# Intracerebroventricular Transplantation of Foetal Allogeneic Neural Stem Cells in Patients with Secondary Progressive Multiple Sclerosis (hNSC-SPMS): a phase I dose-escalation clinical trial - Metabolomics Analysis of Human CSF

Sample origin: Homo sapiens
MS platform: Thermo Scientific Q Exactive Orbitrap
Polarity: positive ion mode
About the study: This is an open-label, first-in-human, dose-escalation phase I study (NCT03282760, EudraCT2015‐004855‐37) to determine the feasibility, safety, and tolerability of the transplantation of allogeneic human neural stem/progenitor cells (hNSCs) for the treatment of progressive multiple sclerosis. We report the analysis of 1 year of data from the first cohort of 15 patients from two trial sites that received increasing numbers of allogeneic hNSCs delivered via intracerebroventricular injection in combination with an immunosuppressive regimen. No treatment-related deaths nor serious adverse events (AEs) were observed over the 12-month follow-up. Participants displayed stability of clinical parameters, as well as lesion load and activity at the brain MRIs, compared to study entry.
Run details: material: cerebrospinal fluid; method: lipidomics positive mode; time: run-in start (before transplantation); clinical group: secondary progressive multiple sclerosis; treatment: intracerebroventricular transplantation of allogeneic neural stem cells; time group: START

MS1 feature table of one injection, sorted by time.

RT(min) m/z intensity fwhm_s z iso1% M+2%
0.96 446.981 2.0e4 21 - - -
0.96 176.023 1.7e4 13 - - -
0.96 211.169 1.2e4 8 - - -
0.98 183.061 1.1e5 63 - - -
0.98 486.095 9.0e4 5 - - -
0.98 199.039 3.9e4 59 - - -
0.98 301.141 3.8e4 44 - - -
0.98 489.224 2.1e4 18 - - -
0.98 139.988 2.0e4 28 - - -
0.98 743.239 1.9e4 13 - - -
0.98 195.054 1.8e4 12 - - -
0.98 505.199 1.8e4 8 - - -
1.00 179.076 5.7e4 25 - - -
1.00 228.269 4.8e4 10 - - -
1.00 160.045 4.4e4 39 - - -
1.00 427.089 3.0e4 14 - - -
1.00 363.156 2.8e4 18 - - -
1.00 199.075 2.3e4 34 - - -
1.00 483.154 2.1e4 38 - - -
1.00 307.063 2.0e4 22 - - -
1.00 242.124 1.5e4 9 - - -
1.00 184.133 1.4e4 8 - - -
1.02 241.086 1.4e5 87 - - -
1.02 397.141 2.7e4 17 - - -
1.02 348.039 2.3e4 23 - - -
1.02 381.167 2.1e4 12 - - -
1.02 439.187 1.6e4 10 - - -
1.02 582.207 1.4e4 13 - - -
1.05 158.012 1.1e5 61 - - -
1.05 375.060 2.5e4 5 - - -
1.07 413.073 2.2e5 20 1 30 19
1.07 429.047 6.1e4 13 - - -
1.07 379.131 2.4e4 18 - - -
1.07 265.168 2.0e4 20 - - -
1.07 518.296 1.9e4 10 - - -
1.07 503.106 1.7e4 16 - - -
1.07 226.180 1.7e4 12 - - -
1.07 195.088 1.3e4 10 - - -
1.07 175.985 1.3e4 14 - - -
1.09 487.092 1.6e5 8 1 36 20
1.09 297.204 9.6e4 5 - - -
1.09 503.066 8.1e4 7 1 37 -
1.09 465.110 4.8e4 5 - - -
1.09 257.211 3.5e4 5 - - -
1.09 448.099 3.2e4 8 - - -
1.09 449.097 2.5e4 5 - - -
1.09 237.079 2.4e4 12 - - -
1.09 505.086 2.1e4 10 - - -
1.09 262.150 2.0e4 18 - - -
1.09 319.055 1.9e4 22 - - -
1.09 291.195 1.6e4 12 - - -
1.09 208.133 1.4e4 8 - - -
1.09 194.118 1.4e4 17 - - -
1.11 309.206 2.2e5 8 1 17 -
1.11 385.119 5.5e4 9 - - -
1.11 221.087 3.6e4 38 - - -
1.11 407.101 3.5e4 8 - - -
1.11 331.188 3.2e4 5 - - -
1.11 416.037 2.5e4 9 - - -
1.11 218.107 2.2e4 23 - - -
1.11 313.274 2.2e4 38 - - -
1.11 139.123 2.1e4 28 - - -
1.11 451.058 2.1e4 12 - - -
1.11 485.273 2.1e4 17 - - -
1.11 327.095 2.0e4 25 - - -
1.11 144.102 1.7e4 14 - - -
1.11 198.160 1.4e4 10 - - -
1.13 269.247 2.5e4 38 - - -
1.13 346.126 2.2e4 13 - - -
1.13 177.080 2.0e4 21 - - -
1.13 471.214 1.8e4 14 - - -
1.13 146.154 1.8e4 21 - - -
1.13 424.217 1.4e4 14 - - -
1.13 258.997 1.4e4 12 - - -
1.15 404.993 5.5e4 56 - - -
1.15 286.078 2.7e4 17 - - -
1.17 419.065 8.4e4 7 - - -
1.17 137.719 5.1e4 15 - - -
1.19 329.126 2.3e5 11 - - -
1.19 333.118 2.2e5 10 - - -
1.19 177.125 2.1e5 7 - - -
1.19 193.050 2.0e5 6 - - -
1.19 287.097 1.9e5 9 - - -
1.19 185.082 1.9e5 60 1 19 -
1.19 270.068 1.7e5 7 - - -
1.19 334.116 1.6e5 7 - - -
1.19 473.100 1.6e5 5 - - -
1.19 308.025 1.5e5 7 - - -
1.19 289.076 1.5e5 7 - - -
1.19 487.078 1.3e5 5 - - -
1.19 208.040 1.2e5 6 - - -
1.19 290.058 1.1e5 7 - - -
1.19 210.011 1.1e5 4 - - -
1.19 247.012 1.1e5 7 - - -
1.19 413.062 1.1e5 7 - - -
1.19 286.009 1.1e5 6 - - -
1.19 147.066 1.0e5 5 - - -
1.19 291.056 1.0e5 6 - - -
1.19 255.108 1.0e5 6 - - -
1.19 265.019 9.8e4 6 - - -
1.19 438.613 9.7e4 6 - - -
1.19 176.984 9.5e4 7 - - -
1.19 248.987 8.7e4 5 - - -
1.19 271.065 8.7e4 9 - - -
1.19 253.146 8.2e4 9 - - -
1.19 176.019 8.2e4 5 - - -
1.19 268.066 7.9e4 6 - - -
1.19 327.253 7.8e4 19 - - -
1.19 143.055 7.6e4 90 - - -
1.19 273.045 6.2e4 5 - - -
1.19 558.171 5.0e4 63 - - -
1.19 333.085 4.9e4 7 - - -
1.19 505.177 4.2e4 46 - - -
1.19 308.116 4.1e4 6 - - -
1.19 762.178 3.8e4 47 - - -
1.19 158.049 3.6e4 72 - - -
1.19 263.134 3.5e4 49 - - -
1.19 327.147 3.4e4 6 - - -
1.19 140.986 3.3e4 52 - - -
1.19 279.148 3.0e4 25 - - -
1.19 540.147 3.0e4 50 - - -
1.22 212.081 2.4e5 6 - - -
1.22 303.055 2.3e5 7 - - -
1.22 251.003 2.3e5 5 - - -
1.22 265.090 2.3e5 7 - - -
1.22 331.106 2.1e5 10 - - -
1.22 267.034 2.1e5 7 - - -
1.22 192.979 2.0e5 7 - - -
1.22 170.034 1.9e5 6 - - -
1.22 254.014 1.8e5 7 - - -
1.22 288.078 1.5e5 9 - - -
1.22 433.062 1.3e5 5 1 36 -
1.22 234.007 1.1e5 5 - - -
1.22 268.089 1.1e5 9 - - -
1.22 449.050 9.4e4 5 - - -
1.22 125.100 9.2e4 5 - - -
1.22 396.070 8.8e4 5 - - -
1.22 134.639 8.2e4 6 - - -
1.22 345.102 7.7e4 7 - - -
1.22 206.043 7.6e4 5 - - -
1.22 231.980 7.5e4 5 - - -
1.22 374.080 7.5e4 7 - - -
1.22 211.990 7.4e4 5 - - -
1.22 291.038 7.0e4 7 - - -
1.22 273.027 6.9e4 6 - - -
1.22 272.047 6.9e4 6 - - -
1.22 558.134 6.8e4 5 - - -
1.22 178.475 6.6e4 6 - - -
1.22 235.118 6.2e4 9 - - -
1.22 177.102 5.0e4 8 - - -
1.22 202.129 4.3e4 60 - - -
1.22 200.023 4.3e4 28 - - -
1.22 418.125 4.3e4 10 - - -
1.22 274.274 4.2e4 33 - - -
1.22 671.218 4.1e4 36 - - -
1.22 344.088 4.1e4 10 - - -
1.22 200.997 4.1e4 32 - - -
1.22 143.036 4.0e4 51 - - -
1.22 204.090 3.9e4 61 - - -
1.22 371.315 3.4e4 59 - - -
1.22 328.091 3.1e4 31 - - -
1.24 435.055 2.2e5 6 1 30 -
1.24 473.081 1.4e5 4 - - -
1.24 431.347 1.1e5 9 - - -
1.24 382.044 9.7e4 5 - - -
1.24 397.292 9.5e4 13 - - -
1.24 669.221 9.3e4 75 - - -
1.24 401.075 6.6e4 5 - - -
1.24 461.289 4.7e4 28 - - -
1.24 447.164 4.7e4 11 - - -
1.24 467.262 3.5e4 24 - - -
1.24 260.080 2.6e4 46 - - -
1.26 373.294 2.0e5 9 1 31 -
1.26 161.066 2.0e5 75 - - -
1.26 411.250 1.3e5 9 - - -
1.26 390.321 1.2e5 9 - - -
1.26 479.319 5.4e4 30 - - -
1.26 455.254 5.0e4 11 - - -
1.26 419.262 4.6e4 30 - - -
1.26 277.176 4.0e4 43 - - -
1.26 163.063 3.9e4 47 - - -
1.28 203.076 4.3e4 24 - - -
1.28 203.093 2.3e4 14 - - -
1.28 330.128 2.3e4 5 - - -
1.30 222.005 4.4e4 15 - - -
1.30 249.001 4.1e4 15 - - -
1.30 251.200 3.6e4 59 - - -
1.30 331.004 3.0e4 10 - - -
1.30 284.972 2.8e4 14 - - -
1.32 326.093 7.6e4 77 - - -
1.32 313.143 4.6e4 29 - - -
1.32 204.993 2.8e4 13 - - -
1.32 202.056 2.7e4 14 - - -
1.32 313.274 2.6e4 15 - - -
1.32 182.032 2.3e4 10 - - -
1.34 389.015 5.9e4 15 - - -
1.34 303.077 5.1e4 43 - - -
1.34 335.125 4.2e4 14 - - -
1.34 249.185 3.6e4 8 - - -
1.34 597.200 3.4e4 59 - - -
